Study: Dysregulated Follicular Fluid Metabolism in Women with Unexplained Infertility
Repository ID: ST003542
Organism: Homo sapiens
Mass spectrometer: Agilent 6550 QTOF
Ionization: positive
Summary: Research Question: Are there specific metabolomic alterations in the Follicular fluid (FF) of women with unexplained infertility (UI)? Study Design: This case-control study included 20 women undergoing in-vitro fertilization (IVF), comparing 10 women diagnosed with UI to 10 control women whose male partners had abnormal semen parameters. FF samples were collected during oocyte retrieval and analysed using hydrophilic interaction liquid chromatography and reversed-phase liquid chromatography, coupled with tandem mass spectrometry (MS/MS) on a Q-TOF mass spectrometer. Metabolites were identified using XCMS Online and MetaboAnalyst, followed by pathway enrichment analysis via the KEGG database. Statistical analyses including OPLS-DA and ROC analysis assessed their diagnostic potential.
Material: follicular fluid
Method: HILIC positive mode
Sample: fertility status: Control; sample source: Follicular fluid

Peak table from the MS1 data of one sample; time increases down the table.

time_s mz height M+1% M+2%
1023 813.6780 2.0e5 47 -
1023 787.6612 7.4e4 47 11
1023 600.5135 9.2e3 - -
1023 296.2113 8.2e3 - -
1027 249.0743 7.3e4 - -
1027 593.5919 2.5e4 41 -
1027 801.6759 2.2e4 47 -
1027 628.5445 1.8e4 39 -
1027 226.1777 8.3e3 - -
1034 656.5760 3.1e4 37 -
1034 250.9851 2.2e4 - -
1034 682.5910 1.1e4 46 -
1038 684.6068 3.3e4 39 -
1038 262.0696 1.7e4 - -
1038 177.1365 1.5e4 - -
1038 710.6216 1.1e4 - -
1041 455.1148 7.0e4 21 9
1041 454.1176 1.4e4 - -
1041 432.1485 1.3e4 24 -
1041 573.3183 8.5e3 40 -
1041 756.6267 8.3e3 - -
1041 601.3494 8.2e3 41 -
1041 293.1501 7.6e3 - -
1045 361.0913 3.0e4 24 10
1045 712.6375 2.7e4 42 -
1045 738.6526 1.3e4 52 -
1045 764.6687 1.0e4 - -
1045 515.3160 1.0e4 34 -
1045 752.6675 8.5e3 - -
1049 792.6993 3.3e4 51 -
1049 766.6842 3.2e4 46 -
1049 740.6685 2.8e4 47 -
1049 754.6831 1.4e4 45 -
1049 778.6832 1.1e4 49 -
1049 234.0755 8.3e3 - -
1049 305.1117 8.0e3 - -
1049 419.0828 7.7e3 - -
1049 804.6986 7.7e3 - -
1052 794.7159 7.4e4 50 -
1052 896.7621 6.4e4 59 -
1052 768.6998 4.6e4 45 11
1052 806.7153 3.4e4 53 -
1052 780.6995 3.0e4 51 -
1052 818.7144 1.9e4 54 -
1052 832.7302 1.6e4 55 -
1052 870.7377 1.4e4 61 -
1052 844.7290 8.4e3 - -
1052 495.4356 7.5e3 - -
1056 898.7769 1.3e5 56 -
1056 822.7471 1.1e5 47 -
1056 796.7311 7.8e4 42 11
1056 872.7623 7.2e4 56 -
1056 820.7316 7.2e4 49 -
1056 808.7311 6.5e4 53 -
1056 834.7465 4.8e4 50 -
1056 782.7149 3.6e4 48 13
1056 846.7464 3.5e4 54 -
1056 523.4666 1.5e4 35 -
1056 860.7613 1.4e4 62 -
1056 549.4818 1.3e4 43 -
1056 575.4972 1.1e4 - -
1056 537.4830 1.0e4 39 -
1059 876.7940 2.0e5 50 -
1059 874.7786 1.6e5 55 -
1059 850.7784 1.5e5 51 26
1059 900.7929 1.2e5 54 -
1059 902.8086 1.1e5 53 -
1059 848.7628 1.0e5 54 -
1059 824.7616 7.1e4 45 12
1059 810.7459 5.6e4 44 12
1059 836.7617 5.3e4 54 -
1059 862.7768 2.6e4 59 -
1059 577.5130 2.1e4 40 -
1059 551.4978 2.0e4 37 -
1059 603.5281 1.3e4 38 -
1059 601.5132 1.0e4 38 -
1059 926.7996 8.5e3 65 -
1062 369.3486 1.5e5 26 3
1062 666.6123 4.6e4 47 25
1062 838.7748 2.5e4 46 -
1062 994.3204 2.0e4 97 89
1062 864.7906 1.8e4 63 -
1062 313.2707 9.2e3 - -
1062 890.8051 9.0e3 80 -
1062 579.5280 8.2e3 - -
1062 532.4016 7.9e3 - -
1066 341.3018 1.7e4 26 -
1070 359.3121 1.3e4 28 -
1074 376.2561 1.9e4 23 -
1074 393.2825 7.9e3 - -
1260 279.0163 9.9e3 - -
1265 250.9863 7.2e5 2 -
1265 473.9544 2.1e5 - -
1265 265.0013 6.9e4 - -
1265 223.9747 6.7e4 - -
1265 272.9674 2.2e4 - -
1265 367.0907 1.7e4 - -
1265 309.0371 1.0e4 - -
1265 288.9409 8.8e3 - -
1285 202.2255 7.7e3 - -
